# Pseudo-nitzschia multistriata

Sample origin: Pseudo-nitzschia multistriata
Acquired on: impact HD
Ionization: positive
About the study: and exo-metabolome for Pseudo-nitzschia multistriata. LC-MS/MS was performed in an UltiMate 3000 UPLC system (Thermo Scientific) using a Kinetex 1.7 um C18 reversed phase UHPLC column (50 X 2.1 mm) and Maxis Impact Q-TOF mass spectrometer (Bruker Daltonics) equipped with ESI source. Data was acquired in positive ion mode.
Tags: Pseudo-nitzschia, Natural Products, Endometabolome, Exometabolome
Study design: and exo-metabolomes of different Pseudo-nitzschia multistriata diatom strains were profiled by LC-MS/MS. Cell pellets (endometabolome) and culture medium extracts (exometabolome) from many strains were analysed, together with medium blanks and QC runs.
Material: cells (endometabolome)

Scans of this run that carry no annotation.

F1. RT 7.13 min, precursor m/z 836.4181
270.9414 (9%)
285.2265 (100%)
286.2312 (21%)
336.9524 (12%)
372.9772 (31%)
373.9785 (9%)
374.9777 (23%)
376.9739 (15%)
392.9866 (29%)
495.4395 (13%)
565.1722 (17%)
567.1745 (33%)
568.1760 (9%)
569.1711 (16%)
583.1863 (53%)
584.1912 (12%)
585.1866 (48%)
586.1945 (14%)
587.1870 (20%)
601.2045 (11%)
603.1931 (21%)
609.4582 (11%)

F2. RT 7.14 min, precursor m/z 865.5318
531.2367 (7%)
532.2382 (3%)
533.2528 (39%)
534.2551 (14%)
535.2614 (2%)
590.2509 (3%)
591.2593 (12%)
592.2668 (38%)
593.2751 (100%)
594.2772 (32%)
595.2789 (7%)
863.5193 (6%)
865.5326 (63%)

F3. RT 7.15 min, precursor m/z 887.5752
487.2428 (3%)
533.2532 (17%)
534.2487 (3%)
535.2596 (2%)
549.2442 (7%)
550.2490 (4%)
561.2427 (3%)
575.2646 (11%)
576.2634 (6%)
592.2667 (30%)
593.2747 (54%)
594.2787 (11%)
595.2737 (5%)
608.2653 (8%)
609.2662 (24%)
610.2703 (3%)
867.5587 (3%)
869.5641 (12%)
870.5621 (2%)
871.5698 (3%)
885.5579 (9%)
887.5740 (100%)

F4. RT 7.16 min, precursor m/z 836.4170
216.9586 (10%)
285.2283 (100%)
286.2344 (15%)
298.9398 (11%)
336.9667 (10%)
356.9750 (11%)
372.9790 (55%)
373.9849 (10%)
374.9780 (30%)
392.9891 (36%)
495.4388 (10%)
567.1682 (34%)
568.1810 (10%)
569.1708 (13%)
583.1849 (39%)
584.1903 (17%)
585.1850 (59%)
587.1901 (13%)
588.1808 (12%)
601.1951 (10%)
603.1947 (18%)
611.4610 (15%)

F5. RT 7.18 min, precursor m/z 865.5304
124.0559 (5%)
207.1060 (2%)
361.2681 (2%)
459.2090 (3%)
531.2355 (67%)
532.2415 (20%)
533.2524 (40%)
534.2534 (11%)
535.2513 (3%)
590.2524 (42%)
591.2589 (100%)
592.2617 (65%)
593.2725 (77%)
594.2763 (27%)
595.2830 (4%)
638.4794 (3%)
863.5182 (49%)
865.5327 (40%)

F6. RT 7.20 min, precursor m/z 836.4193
198.9513 (11%)
285.2281 (100%)
286.2318 (32%)
300.9384 (11%)
338.9561 (12%)
356.9641 (9%)
372.9795 (44%)
374.9787 (45%)
392.9899 (27%)
566.1862 (10%)
567.1737 (35%)
583.1845 (55%)
584.1854 (21%)
585.1861 (46%)
586.1881 (13%)
587.1802 (31%)
603.1935 (15%)
610.4535 (11%)
611.4637 (15%)
612.4757 (11%)
811.4097 (10%)
833.4579 (12%)

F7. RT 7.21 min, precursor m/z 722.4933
383.1377 (4%)
439.1955 (17%)
440.1975 (3%)
495.2621 (96%)
496.2655 (31%)
497.2702 (4%)
551.3271 (100%)
552.3300 (40%)
553.3348 (8%)
607.3907 (70%)
608.3923 (35%)
609.3961 (7%)
663.4583 (41%)
664.4589 (19%)
665.4659 (4%)

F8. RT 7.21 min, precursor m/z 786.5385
122.0650 (26%)
123.0687 (4%)
124.0555 (100%)
125.0599 (10%)
439.1928 (7%)
495.2621 (47%)
496.2682 (16%)
551.3279 (56%)
552.3336 (18%)
553.3386 (4%)
555.2181 (14%)
556.2241 (4%)
559.4302 (5%)
561.4447 (31%)
562.4559 (15%)
563.4637 (5%)
607.3919 (58%)
608.3973 (17%)
663.4586 (38%)
664.4566 (12%)
783.4326 (34%)
784.4334 (19%)

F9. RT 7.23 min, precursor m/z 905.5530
262.2366 (14%)
505.2238 (16%)
515.2541 (9%)
540.2338 (46%)
541.2407 (11%)
567.2261 (20%)
568.2239 (11%)
575.2705 (11%)
576.2671 (12%)
607.2521 (10%)
608.2274 (12%)
609.2357 (34%)
610.2393 (11%)
627.2459 (100%)
628.2495 (52%)
629.2462 (12%)
661.3006 (21%)
662.3197 (11%)
887.5454 (15%)
888.5566 (9%)
903.5700 (24%)
905.5493 (31%)

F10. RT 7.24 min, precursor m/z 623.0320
269.9203 (5%)
287.9333 (4%)
289.9278 (7%)
329.9455 (5%)
331.9407 (11%)
333.9367 (4%)
351.9485 (8%)
353.9446 (5%)
373.9549 (5%)
393.9618 (24%)
395.9577 (4%)
413.9694 (14%)
415.9666 (11%)
455.9834 (19%)
457.9767 (4%)
475.9872 (21%)
477.9839 (38%)
478.9881 (5%)
540.0031 (100%)
541.0047 (12%)
558.0130 (31%)
623.0324 (100%)

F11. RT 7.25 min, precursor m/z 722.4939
383.1332 (3%)
439.1986 (14%)
440.1982 (6%)
495.2621 (91%)
496.2649 (23%)
497.2638 (3%)
551.3265 (100%)
552.3292 (36%)
553.3346 (7%)
607.3895 (75%)
608.3935 (30%)
609.3948 (7%)
663.4556 (39%)
664.4570 (17%)
665.4594 (3%)
685.4488 (2%)

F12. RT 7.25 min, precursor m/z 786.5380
122.0649 (24%)
124.0555 (100%)
125.0601 (6%)
325.2256 (5%)
439.1953 (7%)
495.2617 (52%)
496.2620 (17%)
551.3269 (52%)
552.3312 (22%)
553.3370 (5%)
555.2205 (10%)
556.2203 (6%)
561.4475 (55%)
562.4496 (15%)
607.3919 (44%)
608.3917 (19%)
609.3981 (5%)
663.4570 (32%)
664.4595 (17%)
665.4631 (4%)
783.4340 (24%)
784.4399 (18%)
